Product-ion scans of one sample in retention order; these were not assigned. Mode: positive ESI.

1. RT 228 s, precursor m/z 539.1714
[539.1755, 18]
[338.1012, 14]
[337.1027, 100]
[329.0782, 25]
[317.1704, 9]
[301.0302, 9]
[297.0667, 9]
[281.1298, 9]
[281.0274, 9]
[267.2160, 8]
[265.1807, 9]
[261.0603, 9]
[259.0875, 9]
[251.1066, 10]
[238.9843, 11]
[233.0618, 9]
[225.1485, 13]
[220.9815, 9]
[212.0198, 11]
[201.0606, 9]
[195.1008, 9]
[182.0498, 9]

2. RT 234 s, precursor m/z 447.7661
[408.0739, 19]
[407.0520, 19]
[389.1579, 25]
[371.1194, 22]
[363.0845, 15]
[283.1790, 15]
[265.1464, 20]
[263.0760, 18]
[233.0713, 15]
[221.0280, 17]
[211.0986, 18]
[210.1165, 19]
[188.0844, 23]
[178.1205, 18]
[177.1100, 59]
[176.0524, 17]
[167.0666, 16]
[134.0864, 17]
[133.0855, 100]
[131.0765, 15]
[105.0313, 18]
[89.0608, 35]

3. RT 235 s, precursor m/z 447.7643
[446.2362, 25]
[445.2345, 29]
[435.2170, 16]
[427.1057, 15]
[389.0444, 17]
[371.0867, 15]
[334.0911, 17]
[303.1359, 17]
[268.0965, 22]
[263.0930, 16]
[233.0823, 16]
[221.1377, 16]
[210.1124, 15]
[208.0698, 16]
[199.1244, 25]
[188.0999, 15]
[177.1104, 55]
[175.0966, 31]
[166.0916, 15]
[133.0846, 100]
[90.0669, 16]
[89.0608, 44]

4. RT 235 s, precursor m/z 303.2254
[263.0783, 16]
[246.0743, 13]
[245.0709, 35]
[233.1041, 6]
[227.0568, 13]
[225.0397, 6]
[209.0452, 17]
[197.0177, 7]
[190.1041, 6]
[189.0429, 24]
[181.0540, 8]
[179.1070, 7]
[173.0504, 6]
[172.1619, 13]
[171.1536, 29]
[171.0395, 6]
[170.1530, 100]
[167.0626, 9]
[165.0210, 6]
[161.0575, 7]
[153.0022, 10]
[151.0760, 7]

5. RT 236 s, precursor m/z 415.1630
[282.0987, 6]
[264.0826, 5]
[263.0786, 86]
[263.0483, 7]
[247.1006, 11]
[246.0704, 32]
[245.0694, 100]
[233.0748, 5]
[228.0644, 15]
[227.0565, 35]
[219.0482, 7]
[215.0220, 6]
[209.0462, 17]
[201.0372, 5]
[189.0431, 18]
[169.0426, 5]
[160.9955, 5]
[153.0188, 7]
[152.9996, 6]
[149.0576, 5]
[122.0338, 7]
[107.0487, 7]

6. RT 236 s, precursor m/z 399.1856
[399.1837, 11]
[389.0902, 5]
[381.1724, 20]
[337.1845, 5]
[319.0533, 6]
[263.0823, 8]
[249.1032, 9]
[248.1043, 18]
[247.1014, 72]
[245.0654, 7]
[231.0896, 10]
[230.1370, 7]
[230.0936, 27]
[229.0918, 100]
[212.0868, 6]
[211.0872, 52]
[211.0370, 5]
[193.0691, 7]
[178.0299, 5]
[175.0804, 7]
[173.0719, 8]
[158.9954, 5]

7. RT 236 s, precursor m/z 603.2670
[589.7944, 10]
[424.1367, 9]
[419.1944, 10]
[417.1526, 11]
[416.1659, 28]
[415.1607, 100]
[399.1847, 12]
[372.9210, 12]
[365.1352, 36]
[343.0215, 11]
[341.2115, 11]
[337.1030, 31]
[331.2074, 11]
[293.9946, 11]
[293.1711, 9]
[293.1362, 23]
[291.1261, 26]
[281.0848, 11]
[263.1230, 13]
[263.0825, 68]
[261.1101, 14]
[245.0702, 22]

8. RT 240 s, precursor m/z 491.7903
[473.1004, 11]
[469.2480, 17]
[431.1168, 11]
[337.1019, 23]
[332.2187, 13]
[309.1870, 15]
[298.1669, 11]
[283.1730, 41]
[268.0869, 11]
[265.1684, 11]
[261.1081, 14]
[221.1378, 18]
[199.1227, 12]
[177.1109, 69]
[176.0647, 12]
[175.0948, 27]
[165.0925, 12]
[146.0899, 13]
[144.0745, 13]
[133.0849, 100]
[102.0664, 15]
[89.0569, 21]

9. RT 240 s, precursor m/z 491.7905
[490.2529, 12]
[428.8041, 9]
[310.1363, 9]
[301.0951, 13]
[283.1732, 39]
[281.1766, 17]
[281.1351, 32]
[279.1572, 28]
[279.1236, 15]
[265.1627, 31]
[239.1465, 11]
[233.0777, 37]
[221.1375, 16]
[201.1077, 9]
[199.1272, 11]
[177.1124, 46]
[175.0906, 14]
[171.0753, 10]
[166.0852, 13]
[133.0853, 100]
[133.0639, 17]
[89.0611, 9]

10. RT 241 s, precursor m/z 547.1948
[339.1073, 3]
[338.1070, 20]
[337.1028, 100]
[233.0770, 14]

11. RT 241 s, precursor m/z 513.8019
[428.7617, 7]
[398.1086, 9]
[388.1145, 6]
[337.0587, 7]
[309.1914, 8]
[303.1151, 14]
[302.0578, 7]
[293.0528, 7]
[290.0888, 8]
[285.0643, 14]
[267.1293, 7]
[265.0290, 8]
[259.0863, 6]
[233.0789, 100]
[221.1348, 7]
[209.1469, 6]
[195.1266, 9]
[182.0810, 8]
[177.1104, 20]
[133.0853, 37]
[131.0698, 8]
[89.0594, 21]

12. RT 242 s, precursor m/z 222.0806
[207.0498, 10]
[201.0445, 22]
[200.0472, 27]
[199.0442, 100]
[191.0690, 5]
[189.0413, 5]
[189.0105, 4]
[183.0311, 3]
[182.0331, 12]
[181.0339, 22]
[174.0207, 4]
[173.0220, 5]
[165.0605, 4]
[165.0200, 6]
[149.0606, 25]
[148.0517, 3]
[147.0484, 6]
[145.0113, 6]
[121.0354, 5]
[106.0355, 4]
[105.0338, 69]
[101.0238, 4]

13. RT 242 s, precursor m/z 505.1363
[314.0587, 5]
[313.0598, 41]
[307.0324, 4]
[303.0786, 3]
[296.0539, 8]
[295.1525, 7]
[295.0491, 61]
[286.0684, 13]
[285.0631, 100]
[268.0590, 9]
[267.0540, 45]
[249.0413, 21]
[233.0755, 3]
[233.0336, 13]
[216.0260, 5]
[215.0226, 91]
[198.0139, 3]
[197.0105, 23]
[181.0387, 3]
[179.0014, 16]
[160.9901, 11]
[149.0579, 6]

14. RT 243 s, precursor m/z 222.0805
[209.0452, 2]
[207.0502, 9]
[202.0405, 3]
[201.0443, 18]
[200.0449, 22]
[199.0445, 100]
[191.0804, 2]
[189.0373, 3]
[183.0286, 7]
[181.0342, 29]
[173.0231, 4]
[165.0575, 3]
[165.0281, 3]
[163.0231, 16]
[150.0649, 2]
[149.0591, 16]
[147.0493, 7]
[145.0132, 5]
[121.0353, 6]
[119.0322, 3]
[106.0347, 5]
[105.0344, 46]

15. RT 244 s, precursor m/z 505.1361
[314.0627, 9]
[313.0577, 61]
[297.0493, 4]
[296.0533, 10]
[295.1523, 12]
[295.0464, 100]
[293.1300, 4]
[287.0669, 4]
[286.0655, 17]
[285.0625, 98]
[268.0540, 6]
[267.0527, 72]
[250.0506, 4]
[249.0409, 23]
[233.0769, 5]
[233.0335, 6]
[216.0273, 6]
[215.0224, 77]
[197.0112, 28]
[179.0000, 13]
[160.9909, 12]
[149.0594, 6]

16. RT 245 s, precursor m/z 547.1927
[339.1090, 4]
[338.1057, 19]
[337.1027, 100]
[233.0780, 14]

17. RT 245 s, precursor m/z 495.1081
[361.1971, 7]
[329.0616, 6]
[305.0247, 19]
[303.0293, 49]
[286.0664, 18]
[285.0652, 91]
[285.0177, 14]
[268.0553, 14]
[267.0526, 73]
[249.0419, 32]
[237.0895, 14]
[233.0767, 7]
[223.0724, 7]
[215.0209, 100]
[197.0104, 25]
[193.1001, 7]
[185.0815, 9]
[178.9988, 20]
[161.9949, 6]
[160.9912, 23]
[151.0406, 20]
[145.0155, 6]

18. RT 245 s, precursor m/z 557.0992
[414.0795, 9]
[393.2455, 7]
[367.0948, 8]
[366.0223, 8]
[365.0188, 100]
[358.0661, 7]
[349.1590, 6]
[348.0137, 10]
[347.1558, 9]
[347.0084, 41]
[286.0609, 7]
[285.0640, 38]
[272.7889, 6]
[269.0900, 8]
[267.0534, 16]
[251.1087, 7]
[245.0790, 6]
[215.0240, 16]
[181.0428, 8]
[177.1093, 10]
[133.0831, 12]
[102.0673, 7]

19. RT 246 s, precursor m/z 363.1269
[353.1083, 17]
[309.0622, 17]
[297.1469, 21]
[285.0607, 59]
[258.0771, 23]
[251.0848, 18]
[238.0285, 20]
[237.0881, 30]
[228.0700, 34]
[223.1125, 18]
[215.0234, 22]
[213.0885, 44]
[211.0742, 18]
[206.0512, 31]
[195.0615, 19]
[186.0576, 18]
[168.0542, 26]
[164.0779, 69]
[163.0734, 66]
[152.0637, 18]
[105.0348, 100]
[98.9746, 18]

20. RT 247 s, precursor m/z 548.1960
[339.1096, 3]
[338.1072, 21]
[337.1031, 100]
[234.0815, 3]
[233.0784, 11]

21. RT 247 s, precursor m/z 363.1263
[363.1280, 47]
[361.1574, 34]
[353.1028, 51]
[285.0625, 68]
[282.0993, 39]
[267.0822, 49]
[267.0497, 50]
[261.1308, 29]
[258.0783, 31]
[253.1086, 31]
[249.0399, 21]
[243.0973, 20]
[237.0707, 21]
[233.0748, 30]
[222.0685, 20]
[215.0191, 27]
[211.0692, 33]
[199.0714, 25]
[171.0800, 24]
[163.0745, 100]
[105.0684, 23]
[105.0318, 96]

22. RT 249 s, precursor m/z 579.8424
[579.8374, 11]
[497.1821, 8]
[397.2449, 10]
[387.0190, 8]
[367.1356, 39]
[366.1384, 27]
[365.1373, 29]
[350.1859, 8]
[338.1062, 28]
[337.1036, 100]
[327.2033, 15]
[267.1584, 18]
[267.1189, 14]
[265.1324, 14]
[263.1226, 10]
[243.1436, 8]
[231.0674, 9]
[222.1431, 12]
[221.1382, 19]
[175.0926, 9]
[133.0864, 48]
[89.0596, 10]

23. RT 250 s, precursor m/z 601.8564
[599.8859, 10]
[593.8434, 16]
[407.0529, 12]
[365.1354, 69]
[338.1030, 17]
[337.1016, 28]
[309.1986, 10]
[289.1072, 9]
[283.1732, 39]
[243.1427, 10]
[239.1562, 13]
[221.1369, 18]
[210.1143, 21]
[181.0435, 9]
[177.1114, 63]
[176.0975, 11]
[166.0902, 19]
[155.0990, 9]
[144.0757, 30]
[134.0864, 9]
[133.0853, 100]
[89.0613, 27]

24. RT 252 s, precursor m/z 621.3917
[610.3026, 8]
[469.1177, 8]
[422.1716, 8]
[366.1411, 10]
[365.1302, 31]
[353.2127, 8]
[338.1056, 9]
[337.1026, 24]
[307.1453, 8]
[283.1783, 15]
[281.1449, 12]
[279.1244, 8]
[278.1068, 20]
[277.1029, 100]
[225.0738, 8]
[183.0607, 9]
[177.1102, 37]
[134.0907, 12]
[133.0877, 30]
[117.0817, 7]
[89.0533, 10]
[87.0442, 9]

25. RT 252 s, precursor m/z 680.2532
[367.1407, 4]
[366.1360, 24]
[365.1350, 100]
[338.1054, 6]
[337.1040, 43]
[243.0971, 3]

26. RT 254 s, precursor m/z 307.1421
[299.9574, 3]
[247.1833, 3]
[241.1047, 3]
[229.0048, 3]
[227.0790, 7]
[217.0049, 3]
[210.0629, 3]
[209.0687, 100]
[193.0967, 4]
[192.8815, 5]
[192.0626, 4]
[191.0592, 25]
[187.0688, 3]
[173.0470, 19]
[172.9379, 3]
[163.0383, 3]
[162.9690, 3]
[162.0960, 3]
[155.0363, 14]
[147.0830, 4]
[119.0509, 3]
[98.1052, 3]

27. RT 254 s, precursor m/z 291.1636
[291.1621, 4]
[274.1587, 7]
[273.1554, 12]
[255.1507, 4]
[231.1097, 8]
[227.0902, 4]
[209.0683, 21]
[197.0129, 3]
[195.0873, 7]
[194.0921, 16]
[193.0917, 100]
[192.8751, 4]
[191.0593, 8]
[177.0790, 11]
[176.0665, 4]
[175.0795, 11]
[173.0468, 5]
[165.0589, 4]
[157.0750, 5]
[155.0416, 5]
[112.9904, 3]
[105.0309, 6]

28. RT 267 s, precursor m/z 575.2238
[399.0616, 2]
[367.1353, 3]
[366.1367, 19]
[365.1954, 3]
[365.1344, 100]
[362.1945, 2]
[338.1058, 6]
[337.1013, 22]
[335.1767, 2]
[335.0209, 3]
[306.1479, 3]
[303.0811, 2]
[262.1116, 7]
[261.1074, 13]
[244.1842, 2]
[233.1141, 3]
[233.0773, 7]
[211.0954, 2]
[177.1116, 2]
[159.1007, 2]
[147.0762, 2]
[101.0654, 3]

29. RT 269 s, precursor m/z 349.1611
[331.2317, 54]
[254.1282, 66]
[233.0847, 63]
[226.0650, 41]
[219.0239, 51]
[218.9839, 52]
[215.0186, 100]
[209.0679, 42]
[188.9927, 57]
[184.0944, 73]
[179.0617, 42]
[165.0376, 53]
[158.9069, 50]
[150.0872, 55]
[149.0114, 57]
[142.9969, 56]
[139.0754, 53]
[137.0571, 51]
[135.0724, 56]
[118.0422, 49]
[113.0056, 51]
[105.0348, 54]

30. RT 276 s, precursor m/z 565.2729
[563.3258, 3]
[399.0242, 2]
[381.1621, 2]
[370.9980, 2]
[365.1351, 4]
[339.1082, 3]
[338.1047, 28]
[337.3001, 3]
[337.1023, 100]
[336.1843, 3]
[335.1807, 3]
[261.1052, 3]
[252.1353, 2]
[251.1615, 11]
[250.1509, 2]
[249.1447, 17]
[243.0708, 2]
[221.1082, 2]
[191.0984, 2]
[178.9361, 3]
[129.0411, 2]
[89.0609, 2]

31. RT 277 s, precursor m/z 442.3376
[427.0309, 12]
[367.2419, 12]
[361.1562, 10]
[360.1355, 8]
[358.9741, 9]
[340.2402, 9]
[337.0933, 14]
[326.9351, 15]
[305.1898, 9]
[297.1342, 10]
[267.0517, 10]
[251.1602, 8]
[249.1129, 8]
[240.0756, 8]
[233.0783, 100]
[230.0980, 9]
[212.9413, 17]
[206.9646, 8]
[205.0563, 12]
[174.0592, 8]
[153.0294, 13]
[112.1121, 8]

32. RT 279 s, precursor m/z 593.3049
[542.1747, 4]
[523.2559, 4]
[369.7418, 4]
[366.1404, 34]
[365.3258, 4]
[365.1819, 5]
[365.1352, 100]
[359.0834, 4]
[355.9858, 4]
[350.9641, 4]
[337.1016, 17]
[331.1064, 5]
[302.0370, 4]
[277.1726, 14]
[273.0100, 4]
[243.0955, 5]
[239.0746, 4]
[219.1287, 5]
[203.0655, 5]
[153.0777, 5]
[139.0738, 4]
[133.0840, 7]

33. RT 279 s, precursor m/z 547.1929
[339.1053, 4]
[338.1062, 13]
[337.1037, 100]
[234.0854, 2]
[233.1136, 2]
[233.0773, 12]

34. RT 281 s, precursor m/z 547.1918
[338.1074, 18]
[337.1032, 100]
[233.0763, 10]

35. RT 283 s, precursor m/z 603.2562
[366.1370, 16]
[365.1351, 100]
[337.0995, 2]
[261.1077, 15]
[243.0948, 2]

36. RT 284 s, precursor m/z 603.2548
[367.1367, 3]
[366.1396, 13]
[365.1344, 100]
[337.1000, 4]
[291.1543, 2]
[289.1395, 2]
[262.1124, 4]
[261.1091, 15]

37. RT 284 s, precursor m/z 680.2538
[367.1515, 4]
[366.1398, 22]
[365.1342, 100]
[338.1066, 11]
[337.1021, 52]

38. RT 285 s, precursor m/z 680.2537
[367.1401, 5]
[366.1382, 24]
[365.1339, 100]
[338.1090, 9]
[337.1027, 41]

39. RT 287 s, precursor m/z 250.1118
[241.0701, 11]
[240.0786, 22]
[239.0740, 68]
[223.0627, 10]
[221.0660, 45]
[215.0188, 9]
[203.0541, 17]
[200.0440, 18]
[199.0445, 100]
[183.0331, 7]
[182.0379, 17]
[181.0323, 22]
[163.0738, 10]
[163.0253, 11]
[145.0139, 8]
[136.0499, 8]
[135.0513, 20]
[133.1066, 8]
[118.0407, 6]
[117.0409, 13]
[105.0674, 7]
[105.0339, 63]

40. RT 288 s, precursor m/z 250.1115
[241.0743, 6]
[240.0769, 13]
[239.0746, 67]
[238.0619, 6]
[222.0685, 6]
[221.0640, 39]
[217.0331, 6]
[215.0216, 7]
[203.0557, 10]
[201.0409, 16]
[200.0448, 29]
[199.0440, 100]
[182.0371, 6]
[181.0341, 34]
[163.0760, 6]
[163.0223, 9]
[135.0657, 5]
[135.0489, 6]
[133.0337, 9]
[117.0431, 6]
[106.0368, 12]
[105.0333, 84]

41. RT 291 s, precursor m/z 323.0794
[257.9717, 10]
[233.0302, 8]
[225.1222, 7]
[225.0406, 9]
[215.0226, 100]
[203.1483, 7]
[202.0123, 6]
[199.0437, 9]
[197.0101, 14]
[181.0360, 11]
[179.0000, 32]
[166.8510, 7]
[164.0799, 6]
[160.9912, 14]
[149.0569, 8]
[147.0115, 7]
[146.0429, 7]
[145.0463, 7]
[137.0595, 7]
[123.0796, 14]
[121.0632, 7]
[84.9614, 9]

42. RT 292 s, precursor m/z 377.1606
[320.0510, 4]
[314.0968, 5]
[313.0939, 33]
[296.0853, 8]
[295.0839, 58]
[289.1307, 4]
[277.0736, 16]
[259.1048, 5]
[258.1002, 100]
[255.0499, 7]
[215.0214, 59]
[209.0648, 10]
[206.0887, 8]
[197.0828, 31]
[197.0114, 23]
[191.0574, 5]
[179.0026, 13]
[163.0753, 4]
[160.9899, 7]
[145.0685, 8]
[136.0652, 5]
[105.0346, 25]

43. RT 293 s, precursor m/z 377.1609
[314.0962, 5]
[313.0953, 25]
[296.0888, 6]
[295.0840, 39]
[289.1343, 4]
[277.0734, 22]
[259.1067, 3]
[258.1007, 100]
[233.0336, 7]
[215.0213, 45]
[209.0676, 10]
[206.0887, 5]
[197.0825, 31]
[197.0117, 14]
[191.0590, 8]
[179.0014, 10]
[163.0728, 3]
[160.9908, 7]
[157.0509, 3]
[145.0690, 4]
[136.0660, 3]
[105.0340, 20]

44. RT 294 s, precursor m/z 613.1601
[407.1424, 4]
[395.0566, 5]
[394.0507, 23]
[393.0510, 100]
[377.2010, 10]
[376.0482, 6]
[375.0408, 39]
[373.0677, 6]
[353.0418, 6]
[339.0758, 5]
[329.0806, 12]
[313.0926, 21]
[299.1140, 4]
[295.0850, 17]
[277.0771, 4]
[271.0149, 12]
[261.1044, 9]
[258.1199, 5]
[215.0197, 10]
[180.0786, 5]
[163.0801, 4]
[117.0673, 5]

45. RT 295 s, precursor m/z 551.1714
[515.1729, 11]
[338.1117, 26]
[333.0581, 20]
[331.0625, 62]
[314.0989, 22]
[313.1468, 10]
[313.0946, 76]
[313.0496, 15]
[296.0955, 17]
[295.0844, 97]
[278.0714, 11]
[261.1080, 39]
[255.0589, 18]
[239.0775, 12]
[237.0402, 21]
[233.0376, 13]
[215.0216, 100]
[198.0103, 10]
[197.0123, 19]
[178.9986, 26]
[165.0867, 10]
[160.9888, 31]

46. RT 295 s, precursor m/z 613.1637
[469.0361, 10]
[441.1989, 10]
[395.0449, 9]
[394.0580, 24]
[393.0501, 100]
[377.1804, 10]
[376.2230, 10]
[375.2101, 14]
[375.0407, 75]
[373.0734, 13]
[373.0031, 11]
[365.1348, 9]
[355.0401, 10]
[337.0322, 12]
[313.0932, 21]
[295.0825, 11]
[289.0236, 13]
[271.0139, 9]
[267.1620, 9]
[262.1125, 10]
[261.1006, 9]
[191.0614, 17]

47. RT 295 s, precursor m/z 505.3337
[505.3320, 100]
[493.2727, 3]
[447.1737, 3]
[351.1269, 3]
[314.0961, 4]
[313.0906, 4]
[296.0964, 3]
[295.0885, 6]
[268.1631, 16]
[267.1552, 97]
[266.1725, 4]
[266.1540, 2]
[265.1778, 4]
[265.1411, 6]
[263.1170, 5]
[262.1106, 10]
[261.1102, 38]
[215.0234, 16]
[197.0120, 6]
[196.0314, 2]
[179.0005, 3]
[149.0609, 4]

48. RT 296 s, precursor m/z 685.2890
[487.1689, 8]
[465.1772, 34]
[447.1658, 34]
[445.2334, 20]
[428.0713, 7]
[372.2212, 7]
[371.2250, 32]
[369.1934, 10]
[359.0765, 7]
[354.2325, 30]
[353.2249, 100]
[339.1079, 7]
[335.2085, 20]
[313.0926, 24]
[295.0787, 23]
[261.1122, 16]
[249.1496, 10]
[233.1599, 10]
[219.1039, 7]
[215.0214, 12]
[131.0870, 9]
[107.0843, 9]

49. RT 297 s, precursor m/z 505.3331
[505.3325, 100]
[503.2764, 3]
[465.1815, 4]
[447.2256, 4]
[433.9380, 3]
[418.0856, 4]
[355.1465, 3]
[289.2257, 3]
[271.1530, 4]
[268.1625, 5]
[267.1557, 52]
[265.1411, 8]
[264.1124, 3]
[263.0823, 6]
[261.1103, 34]
[245.0708, 3]
[215.0200, 13]
[203.1150, 3]
[199.1150, 4]
[165.0581, 3]
[141.0159, 4]
[133.0618, 4]

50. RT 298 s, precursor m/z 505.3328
[505.3342, 100]
[503.2873, 5]
[491.4443, 6]
[432.2907, 5]
[396.1828, 5]
[334.2025, 6]
[313.1002, 6]
[295.1955, 5]
[277.0912, 5]
[268.1581, 8]
[267.1540, 38]
[267.1164, 5]
[265.1736, 8]
[265.1378, 18]
[263.1106, 5]
[262.1179, 6]
[261.1096, 17]
[215.0222, 6]
[175.1078, 5]
[173.0955, 5]
[165.1125, 6]
[163.0728, 6]

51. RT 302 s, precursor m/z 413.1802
[333.1871, 9]
[297.0345, 9]
[271.0327, 10]
[266.9121, 9]
[262.9648, 8]
[256.0510, 11]
[236.0895, 7]
[233.0690, 8]
[228.0667, 7]
[197.0824, 7]
[187.1352, 7]
[183.0971, 9]
[179.0641, 7]
[177.0572, 7]
[159.1130, 7]
[155.0388, 9]
[153.0889, 10]
[151.1129, 10]
[149.0599, 100]
[117.0755, 7]
[113.0564, 16]
[105.0337, 41]

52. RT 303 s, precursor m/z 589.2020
[459.1568, 3]
[397.0937, 3]
[381.0453, 3]
[367.2108, 2]
[365.1292, 4]
[353.2277, 3]
[340.1244, 3]
[339.1088, 9]
[338.1115, 20]
[337.1020, 100]
[307.2466, 2]
[282.1300, 2]
[277.1486, 3]
[277.1060, 2]
[276.0989, 5]
[275.0874, 38]
[247.1329, 2]
[201.0952, 3]
[164.0739, 2]
[163.0737, 2]
[153.0895, 2]
[133.0872, 2]

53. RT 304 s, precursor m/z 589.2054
[534.1699, 5]
[437.1611, 7]
[379.0112, 6]
[366.1372, 10]
[365.1363, 17]
[353.2285, 5]
[339.1132, 5]
[338.1060, 31]
[338.0704, 6]
[337.1027, 100]
[337.0547, 6]
[323.1591, 6]
[279.1443, 5]
[277.1406, 7]
[276.0911, 7]
[275.0853, 37]
[275.0364, 5]
[261.1797, 6]
[261.1127, 6]
[257.0726, 5]
[233.0796, 10]
[153.0902, 6]

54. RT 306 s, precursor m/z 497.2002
[497.1946, 9]
[437.1824, 6]
[409.0508, 3]
[389.0450, 3]
[377.1592, 5]
[365.0895, 3]
[358.9295, 2]
[337.1043, 3]
[262.1124, 11]
[261.1060, 63]
[260.0956, 14]
[259.0925, 100]
[253.0620, 3]
[250.9385, 3]
[235.1772, 2]
[235.1312, 2]
[231.0396, 3]
[197.0869, 2]
[175.1136, 8]
[149.0582, 3]
[122.1032, 2]
[107.0491, 2]

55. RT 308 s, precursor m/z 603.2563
[588.3239, 2]
[535.6110, 3]
[461.8474, 3]
[410.0612, 2]
[392.0921, 2]
[367.1447, 3]
[366.1347, 25]
[365.1331, 100]
[363.1559, 2]
[355.2780, 2]
[348.2021, 2]
[337.1034, 6]
[321.1507, 2]
[317.0858, 2]
[311.0807, 2]
[263.1195, 3]
[262.1102, 4]
[261.1088, 31]
[259.0901, 13]
[229.0934, 3]
[169.1070, 3]
[105.0339, 2]

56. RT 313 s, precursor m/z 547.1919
[545.3312, 2]
[338.1983, 2]
[338.1078, 25]
[337.1035, 100]
[233.0785, 13]

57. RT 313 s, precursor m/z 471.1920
[353.1997, 6]
[352.2141, 6]
[349.2198, 6]
[337.1942, 8]
[325.9112, 6]
[323.0450, 6]
[292.8933, 7]
[283.0833, 7]
[271.0775, 6]
[262.1115, 10]
[261.1099, 100]
[241.0706, 6]
[234.0817, 6]
[233.0764, 34]
[211.0521, 6]
[202.1074, 6]
[191.0901, 6]
[179.0018, 6]
[175.1100, 14]
[133.0618, 8]
[119.0833, 7]
[107.0846, 8]

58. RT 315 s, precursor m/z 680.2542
[367.1374, 4]
[366.1379, 26]
[365.1349, 100]
[338.1078, 10]
[337.1039, 50]

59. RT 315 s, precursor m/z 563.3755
[563.3781, 100]
[561.3390, 2]
[498.1915, 2]
[411.1533, 3]
[405.2155, 2]
[375.2369, 2]
[339.1068, 6]
[338.1211, 3]
[337.1001, 20]
[323.2444, 3]
[323.0467, 2]
[301.0822, 2]
[293.1669, 2]
[291.1258, 3]
[251.1537, 2]
[209.1500, 2]
[193.0825, 2]
[183.1074, 2]
[163.0821, 4]
[141.9669, 3]
[135.0490, 2]
[133.0800, 3]

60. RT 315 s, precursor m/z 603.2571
[585.3328, 3]
[582.2549, 3]
[515.0818, 2]
[493.1027, 2]
[427.0741, 3]
[386.9860, 3]
[369.0712, 3]
[366.1389, 20]
[365.1338, 100]
[337.1035, 23]
[305.9797, 3]
[290.1802, 4]
[285.1097, 5]
[275.1332, 2]
[263.1249, 3]
[262.1067, 7]
[261.1105, 24]
[243.0930, 4]
[191.0663, 2]
[163.0752, 2]
[161.0945, 2]
[149.0563, 4]

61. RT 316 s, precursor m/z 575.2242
[367.1408, 3]
[366.1340, 8]
[365.1347, 39]
[365.0206, 2]
[339.1095, 3]
[338.1086, 20]
[337.1034, 100]
[262.1113, 3]
[261.1072, 38]
[259.0886, 3]
[243.0979, 2]
[143.0831, 2]

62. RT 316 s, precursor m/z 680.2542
[367.1419, 5]
[366.1389, 24]
[365.1343, 100]
[338.1059, 8]
[337.1030, 40]

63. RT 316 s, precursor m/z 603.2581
[570.2172, 3]
[565.2015, 3]
[536.9905, 2]
[518.0769, 4]
[431.9944, 3]
[374.9928, 4]
[367.1414, 2]
[366.1339, 14]
[365.1347, 100]
[355.0638, 3]
[338.1047, 6]
[337.1040, 13]
[332.1045, 3]
[325.7386, 3]
[319.1925, 3]
[299.0292, 3]
[289.1398, 5]
[287.1276, 3]
[263.1610, 2]
[261.1101, 26]
[259.1023, 3]
[243.0971, 3]

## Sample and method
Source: Homo sapiens
Instrument: maXis
Study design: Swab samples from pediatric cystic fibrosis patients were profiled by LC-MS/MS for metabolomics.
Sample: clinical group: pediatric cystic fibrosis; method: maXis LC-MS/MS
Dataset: Pediatric CF samples
Keywords: Cystic fibrosis, pediatric
Accession: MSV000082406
